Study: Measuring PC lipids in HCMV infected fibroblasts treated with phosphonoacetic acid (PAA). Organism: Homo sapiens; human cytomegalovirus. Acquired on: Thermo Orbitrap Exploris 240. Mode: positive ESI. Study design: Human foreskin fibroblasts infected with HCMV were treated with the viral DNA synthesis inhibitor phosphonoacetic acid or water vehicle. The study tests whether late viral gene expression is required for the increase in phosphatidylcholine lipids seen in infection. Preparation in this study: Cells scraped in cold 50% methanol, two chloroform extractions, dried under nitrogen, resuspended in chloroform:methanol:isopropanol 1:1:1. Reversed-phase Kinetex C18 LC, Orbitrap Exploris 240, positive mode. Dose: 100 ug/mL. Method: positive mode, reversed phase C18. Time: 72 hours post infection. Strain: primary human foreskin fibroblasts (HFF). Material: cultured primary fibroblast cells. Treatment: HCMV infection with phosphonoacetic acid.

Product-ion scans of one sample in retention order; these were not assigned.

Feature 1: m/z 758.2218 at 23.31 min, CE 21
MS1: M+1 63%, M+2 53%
strong (>30%): 299.0617 758.2214
medium (5-30%): 149.0449 203.0854 221.0841 281.0513 341.0174 355.0700 359.0289 415.0358 429.0887 503.1065
weak (<5%): 184.0735 225.0431

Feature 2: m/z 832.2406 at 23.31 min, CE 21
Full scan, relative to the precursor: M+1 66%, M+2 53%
strong (>30%): 355.0705 832.2402
medium (5-30%): 221.0844 225.0423 239.0948 281.0514 285.0109 299.0622 359.0286 415.0370 591.7307
weak (<5%): 230.8753 480.5595 740.6293

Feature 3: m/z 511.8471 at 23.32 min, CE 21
strong (>30%): 68.9624 69.0918 96.9424 111.0899 112.0848 160.0607 341.1371

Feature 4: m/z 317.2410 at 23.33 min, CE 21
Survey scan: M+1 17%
strong (>30%): 102.1276
medium (5-30%): 84.0737 241.1086 286.7920

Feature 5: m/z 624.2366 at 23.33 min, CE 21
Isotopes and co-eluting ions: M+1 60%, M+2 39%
strong (>30%): 295.1031 624.2355
medium (5-30%): 106.9916 129.1330 152.0716 184.1424 221.0841 225.0432 239.0940 369.1251 377.2476 607.2104 622.2701

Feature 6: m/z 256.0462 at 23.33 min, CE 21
strong (>30%): 194.0093 256.0460
medium (5-30%): 80.0268

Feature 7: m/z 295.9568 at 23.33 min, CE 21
strong (>30%): 90.9767 125.1075 207.1855
medium (5-30%): 65.9569 148.0725 180.1910 202.1303 204.0031 295.9560

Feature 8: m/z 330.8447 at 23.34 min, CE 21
strong (>30%): 55.8952 60.0767 84.0347 330.8443

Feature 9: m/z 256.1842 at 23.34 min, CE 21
strong (>30%): 256.1842
medium (5-30%): 194.0093
weak (<5%): 87.0466 142.8692

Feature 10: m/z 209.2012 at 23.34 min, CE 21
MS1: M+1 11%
strong (>30%): 209.2011
weak (<5%): 87.9430 149.0230

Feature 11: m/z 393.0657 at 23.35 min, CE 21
strong (>30%): 149.0234 150.0267 183.9656 246.1431 285.9024 373.0646 393.0652

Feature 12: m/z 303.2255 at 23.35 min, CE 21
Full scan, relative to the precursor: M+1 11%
strong (>30%): 102.1277
medium (5-30%): 56.4493 66.8810 67.6338 78.2754 79.8537 105.0542 164.2489

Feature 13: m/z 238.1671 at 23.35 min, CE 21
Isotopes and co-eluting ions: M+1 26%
strong (>30%): 238.1672
medium (5-30%): 73.0139 80.1067 114.1543 131.0854 132.0891 167.0508

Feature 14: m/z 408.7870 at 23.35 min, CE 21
strong (>30%): 52.0013 59.9771 77.0176 85.9487 104.0435 218.8014 295.1799 299.0343 318.7923 320.6748

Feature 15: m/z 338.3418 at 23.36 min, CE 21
strong (>30%): 338.3411
medium (5-30%): 63.8515 76.6280 210.8237

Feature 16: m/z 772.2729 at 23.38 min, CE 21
strong (>30%): 108.1180 110.9768 201.8012 295.1017 566.8660 772.2745

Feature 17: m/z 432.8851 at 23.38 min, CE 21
strong (>30%): 50.6615 59.3130 61.4291 70.8103 85.5479 98.9844 103.6452 105.7046 105.8327 106.1775 432.8864

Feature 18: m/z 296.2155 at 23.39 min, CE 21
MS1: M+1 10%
strong (>30%): 207.1855 296.2156
medium (5-30%): 90.9767 125.1072 203.0852
weak (<5%): 198.1727 247.7454

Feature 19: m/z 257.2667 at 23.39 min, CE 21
strong (>30%): 257.2668
medium (5-30%): 59.0616 89.9503 120.1574 230.1788
weak (<5%): 77.0509

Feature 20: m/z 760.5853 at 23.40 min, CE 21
strong (>30%): 149.0448 184.0734 203.0854 221.0841 299.0616 300.0633 301.0602 355.0704 361.0285 415.0352 417.0333 431.0872 505.1054 760.5849

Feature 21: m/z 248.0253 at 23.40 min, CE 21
strong (>30%): 248.0253
medium (5-30%): 70.0107 83.0351 174.9731 212.0608

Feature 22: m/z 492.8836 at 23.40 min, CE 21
strong (>30%): 102.1276
medium (5-30%): 70.0860 141.0161 169.1138 324.1697 362.9352

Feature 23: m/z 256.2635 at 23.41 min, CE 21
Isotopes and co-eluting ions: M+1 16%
strong (>30%): 256.2634
medium (5-30%): 194.0093 203.0860
weak (<5%): 73.0566 75.0041 86.1039 94.8969 144.1508 153.1773 200.9978 216.0974

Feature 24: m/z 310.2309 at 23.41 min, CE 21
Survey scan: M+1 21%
strong (>30%): 125.1073 202.0773 207.1855 310.2307
medium (5-30%): 66.9582 183.2206 204.1115

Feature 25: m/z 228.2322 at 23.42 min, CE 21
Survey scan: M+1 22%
strong (>30%): 202.0775 228.2321
medium (5-30%): 66.9366 71.0289 92.0694 106.9584 118.9103 168.1747 203.0823

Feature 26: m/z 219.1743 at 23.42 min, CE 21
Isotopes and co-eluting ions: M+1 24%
strong (>30%): 202.0779 219.1744
medium (5-30%): 115.0488
weak (<5%): 70.0336

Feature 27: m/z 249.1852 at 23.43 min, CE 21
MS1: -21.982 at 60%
strong (>30%): 202.0777 249.1838
medium (5-30%): 188.9525 203.0858 212.1068

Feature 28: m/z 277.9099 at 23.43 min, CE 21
strong (>30%): 90.9765 202.0774
medium (5-30%): 91.0084 203.0839

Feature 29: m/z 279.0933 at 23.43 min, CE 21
strong (>30%): 149.0232 202.0773 279.0926
medium (5-30%): 57.0700 120.0923 130.8686 167.0338 199.2512 203.0826 245.8133

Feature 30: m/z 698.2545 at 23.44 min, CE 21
strong (>30%): 202.0778 221.0848 239.0953 295.1030 698.2561
medium (5-30%): 124.0374 149.0449 191.0781 203.0833 225.0432 342.1495 580.2711 649.2845 681.2255

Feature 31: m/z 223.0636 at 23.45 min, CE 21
strong (>30%): 202.0780 223.0632
medium (5-30%): 54.8981 149.0235 160.9381

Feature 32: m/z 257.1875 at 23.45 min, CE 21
strong (>30%): 202.0777 257.1872
medium (5-30%): 52.9087 65.9685 71.8870 195.0128 243.7912

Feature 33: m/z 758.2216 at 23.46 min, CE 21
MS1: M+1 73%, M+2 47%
strong (>30%): 299.0622 758.2214
medium (5-30%): 149.0446 184.0736 221.0844 225.0430 239.0950 281.0503 341.0190 355.0694 359.0286 415.0368 429.0889 503.1057

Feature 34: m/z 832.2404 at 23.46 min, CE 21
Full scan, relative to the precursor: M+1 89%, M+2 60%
strong (>30%): 355.0697 832.2404
medium (5-30%): 221.0844 239.0932 281.0515 299.0623 359.0286 415.0370 429.0893 442.4962
weak (<5%): 507.4316 576.0225 599.5051 719.3885

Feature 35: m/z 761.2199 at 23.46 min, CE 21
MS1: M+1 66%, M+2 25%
strong (>30%): 184.0733 203.0851 761.2197
medium (5-30%): 149.0456 281.0506 299.0625 300.0620 335.7622 431.0870 514.6926

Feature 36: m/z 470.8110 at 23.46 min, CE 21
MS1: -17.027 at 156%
strong (>30%): 203.0851
medium (5-30%): 89.9586 134.0487 164.8039 198.8467 203.1643 389.0676

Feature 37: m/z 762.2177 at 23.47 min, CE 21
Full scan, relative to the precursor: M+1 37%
strong (>30%): 184.0731 203.0856 762.2165
medium (5-30%): 138.8166 185.0768 707.0690

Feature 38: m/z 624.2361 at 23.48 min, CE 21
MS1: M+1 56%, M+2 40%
strong (>30%): 75.9230 108.9538 127.8421 239.0952 324.8226 369.1222 463.9768 624.2360

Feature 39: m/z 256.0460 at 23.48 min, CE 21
strong (>30%): 194.0089 256.0458
medium (5-30%): 82.9420 114.9038 136.0006

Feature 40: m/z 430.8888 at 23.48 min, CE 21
strong (>30%): 57.0793 129.0791 141.9127 158.9638 208.9538 228.2435 281.8391 298.2692 306.2178

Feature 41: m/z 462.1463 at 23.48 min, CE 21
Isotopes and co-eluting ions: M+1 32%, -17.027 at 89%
strong (>30%): 56.7940 62.8322 63.0324 73.3492 76.2272 76.7417 85.1602 88.6228 103.7248 121.0533 128.7118 244.6541 357.8289

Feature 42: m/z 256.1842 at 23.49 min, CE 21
strong (>30%): 256.1841
medium (5-30%): 194.0093
weak (<5%): 166.9538 182.0937 250.7980

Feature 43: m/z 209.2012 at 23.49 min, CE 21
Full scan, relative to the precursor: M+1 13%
strong (>30%): 209.2011
weak (<5%): 92.9912 149.0229 182.7831

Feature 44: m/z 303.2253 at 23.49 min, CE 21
strong (>30%): 57.9189 74.0520 88.1123 102.1277 115.1487 216.7970

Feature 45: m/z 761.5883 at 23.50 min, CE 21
strong (>30%): 184.0733 761.5876
medium (5-30%): 157.2011 173.8284 281.0517 299.0613 300.0631 431.0826 540.8707

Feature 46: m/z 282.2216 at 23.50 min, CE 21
strong (>30%): 282.2217
medium (5-30%): 90.9769 207.7580 252.9841

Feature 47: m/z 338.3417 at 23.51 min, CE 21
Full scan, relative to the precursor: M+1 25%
strong (>30%): 338.3415
medium (5-30%): 52.9843 172.1186 207.8712

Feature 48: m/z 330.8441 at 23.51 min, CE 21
strong (>30%): 226.0756 290.0499 330.8440

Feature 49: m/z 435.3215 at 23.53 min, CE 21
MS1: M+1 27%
strong (>30%): 203.0858
medium (5-30%): 58.4879 59.1384 66.8096 70.2484 71.8640 74.1085 91.2375 176.3729 187.3724

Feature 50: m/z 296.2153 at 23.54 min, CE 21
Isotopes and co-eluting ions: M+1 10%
strong (>30%): 207.1854 296.2155
medium (5-30%): 90.9766 96.1057 125.1072 159.0943 181.9634 202.0899
weak (<5%): 174.9250 227.0675

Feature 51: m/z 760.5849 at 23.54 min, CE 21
strong (>30%): 184.0731 281.0520 299.0617 300.0627 301.0595 417.0340 431.0868 505.1064 760.5817
medium (5-30%): 221.0851 239.0947 355.0691 359.0295 415.0373

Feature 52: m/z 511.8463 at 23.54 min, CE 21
strong (>30%): 203.0852
medium (5-30%): 73.8984 98.0111 157.1683 241.7684 310.2615 312.1503 421.8798 494.6731 495.2155 503.8162

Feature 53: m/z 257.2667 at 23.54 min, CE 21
strong (>30%): 257.2670
medium (5-30%): 77.0556 203.0853
weak (<5%): 87.9342 126.1606

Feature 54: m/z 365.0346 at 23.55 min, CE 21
strong (>30%): 203.0861
medium (5-30%): 56.9545 132.1151 169.1019 248.9144 304.7528

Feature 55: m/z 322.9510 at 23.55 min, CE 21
strong (>30%): 79.5556 80.3908 80.5749 81.2606 128.5201 158.7197 169.6627 192.1232 311.9259

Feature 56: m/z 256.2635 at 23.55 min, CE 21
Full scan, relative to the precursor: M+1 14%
strong (>30%): 256.2634
medium (5-30%): 194.0092
weak (<5%): 72.9737

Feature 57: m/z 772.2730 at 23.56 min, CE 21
strong (>30%): 87.2665 98.3418 111.2676 150.3859 237.7963 308.3527 772.2778

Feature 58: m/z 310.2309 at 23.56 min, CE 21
strong (>30%): 207.1854 310.2316
medium (5-30%): 71.9672 125.1077 230.2370 301.6823

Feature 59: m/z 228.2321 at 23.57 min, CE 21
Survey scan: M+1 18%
strong (>30%): 228.2319
medium (5-30%): 139.8530 144.1569 224.1138

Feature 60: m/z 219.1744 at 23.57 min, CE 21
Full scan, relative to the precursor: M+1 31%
strong (>30%): 203.0856 219.1744
medium (5-30%): 55.0106 101.0602 129.1233 164.8812

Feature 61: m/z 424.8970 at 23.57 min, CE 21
strong (>30%): 51.9687 88.9341 128.0812 158.9639 180.1141 190.1774 226.0931 245.8164 424.8969

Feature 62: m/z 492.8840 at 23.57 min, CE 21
strong (>30%): 102.1277
medium (5-30%): 87.1074 150.9342 158.9644 194.8286 417.6565 492.8852

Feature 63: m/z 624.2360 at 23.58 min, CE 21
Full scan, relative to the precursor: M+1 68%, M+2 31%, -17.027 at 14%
strong (>30%): 203.0853
medium (5-30%): 76.9620 117.9043 125.8464 156.8896 224.0092 295.2444 451.8025

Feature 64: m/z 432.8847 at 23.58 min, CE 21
strong (>30%): 64.0188 77.0964 215.8136 432.8854

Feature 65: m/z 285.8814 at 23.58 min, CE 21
strong (>30%): 138.0398 275.9341 285.8813

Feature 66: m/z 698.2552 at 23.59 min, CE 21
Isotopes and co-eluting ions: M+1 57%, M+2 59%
strong (>30%): 225.0437 239.0946 295.1032 369.1222 698.2541
medium (5-30%): 75.9028 118.9394 134.1746 221.0842 260.3172 299.0620 329.3988 658.2371

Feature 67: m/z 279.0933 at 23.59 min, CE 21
strong (>30%): 149.0232 279.0927
medium (5-30%): 53.0630 56.9834 57.0699 70.0157 99.9045 103.8519 109.0556 118.9651 167.0342 238.9281 251.0700

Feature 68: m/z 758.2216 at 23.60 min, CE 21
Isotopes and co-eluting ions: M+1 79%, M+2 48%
strong (>30%): 299.0617 758.2212
medium (5-30%): 149.0446 184.0734 221.0846 225.0428 281.0519 341.0178 355.0698 359.0288 415.0358 429.0881 503.1074
weak (<5%): 239.0942

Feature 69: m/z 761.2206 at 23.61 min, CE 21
strong (>30%): 184.0733 761.2216
medium (5-30%): 138.9400 147.0586 185.0771 221.2274 299.0638 306.3144 313.7306 354.2915 457.9297 518.5831 570.1893 714.8336

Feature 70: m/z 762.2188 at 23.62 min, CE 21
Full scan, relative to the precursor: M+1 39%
strong (>30%): 184.0735 762.2154
medium (5-30%): 85.0934 103.9501 153.0319 172.0459 185.0778 235.8360 251.1304 321.7151 388.4324 473.9814 730.7995 753.3860

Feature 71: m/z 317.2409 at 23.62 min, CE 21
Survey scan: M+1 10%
strong (>30%): 102.1278
medium (5-30%): 59.0750 189.8792 200.0623

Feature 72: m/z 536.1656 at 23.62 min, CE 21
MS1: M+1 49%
strong (>30%): 202.0777 299.0618 536.1641
medium (5-30%): 203.0845 496.4599

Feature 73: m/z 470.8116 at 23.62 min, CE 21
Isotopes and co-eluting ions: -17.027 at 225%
strong (>30%): 202.0776
medium (5-30%): 71.0085 174.9453 175.0281 202.8672 233.1674 233.7525 272.0407 328.8759 360.7473 431.6876 447.2354

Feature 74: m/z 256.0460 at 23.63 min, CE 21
strong (>30%): 194.0093 256.0455
medium (5-30%): 110.1277 143.8117 145.8646 174.1058 202.0774 203.0841

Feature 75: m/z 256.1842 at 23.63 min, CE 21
strong (>30%): 256.1840
medium (5-30%): 194.0091 202.0773
weak (<5%): 75.9155

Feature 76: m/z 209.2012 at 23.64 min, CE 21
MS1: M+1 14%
strong (>30%): 209.2011
medium (5-30%): 202.0778
weak (<5%): 87.0720 140.1206 163.0126 188.9796 203.0825

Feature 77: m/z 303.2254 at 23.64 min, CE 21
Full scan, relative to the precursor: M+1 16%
strong (>30%): 102.1279 202.0776
medium (5-30%): 71.9017 78.0062 94.9062 114.1251 117.9401 203.0828

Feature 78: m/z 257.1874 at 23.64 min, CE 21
strong (>30%): 202.0776 257.1872
medium (5-30%): 67.8863 88.1062 181.8544

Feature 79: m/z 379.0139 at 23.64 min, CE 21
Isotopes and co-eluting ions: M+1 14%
strong (>30%): 202.0779
medium (5-30%): 56.9913 67.9187 70.9184 87.0581 311.1219 375.1683 379.0137

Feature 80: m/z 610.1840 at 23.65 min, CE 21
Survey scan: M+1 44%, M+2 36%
strong (>30%): 202.0777 355.0704 610.1830
medium (5-30%): 67.0017 149.0457 203.0810 221.0837 280.2671 281.0517 285.0090 299.0615 400.9817 415.0397 575.2208

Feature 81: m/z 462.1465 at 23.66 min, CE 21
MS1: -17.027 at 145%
strong (>30%): 202.0773
medium (5-30%): 52.8199 80.0984 82.3681 110.7305 113.4048 118.1505 152.7798 256.6207 414.5974

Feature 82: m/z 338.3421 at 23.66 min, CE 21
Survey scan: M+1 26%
strong (>30%): 202.0777 338.3419
medium (5-30%): 98.8712 197.8949 203.0839 209.9788 256.2635

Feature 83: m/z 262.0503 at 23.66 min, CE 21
strong (>30%): 202.0779
medium (5-30%): 57.0558 79.0239 86.0577 256.1779

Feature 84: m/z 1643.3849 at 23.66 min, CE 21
strong (>30%): 202.0778
medium (5-30%): 175.0982 212.2067 254.2547 285.2560 326.6617 331.0760 342.1821 578.7849 1045.6360 1397.1814

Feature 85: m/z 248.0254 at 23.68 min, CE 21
strong (>30%): 203.0851 248.0254
medium (5-30%): 82.9883 99.8582 107.0520 109.0692 140.0882 142.8209 174.9723 203.9018

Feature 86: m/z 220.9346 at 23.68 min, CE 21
strong (>30%): 90.9768 198.7717

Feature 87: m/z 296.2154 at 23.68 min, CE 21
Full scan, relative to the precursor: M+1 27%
strong (>30%): 207.1857 296.2154
medium (5-30%): 90.9767 125.1074 231.9278
weak (<5%): 58.0666 155.1160 235.0253 292.3356

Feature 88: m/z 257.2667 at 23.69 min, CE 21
strong (>30%): 257.2670
medium (5-30%): 53.0478 130.9815 149.1261 195.0129

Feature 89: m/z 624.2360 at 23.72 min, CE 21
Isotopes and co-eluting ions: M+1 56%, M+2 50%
strong (>30%): 67.9420 90.8619 101.0877 134.8940 221.0846 225.0427 239.0952 295.1030 369.1228 440.1824 624.2367

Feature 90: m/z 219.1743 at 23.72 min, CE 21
strong (>30%): 219.1743
medium (5-30%): 50.0072 59.9902

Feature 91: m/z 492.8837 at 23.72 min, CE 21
strong (>30%): 102.1278 203.0856
medium (5-30%): 158.9646 162.9558 264.1437
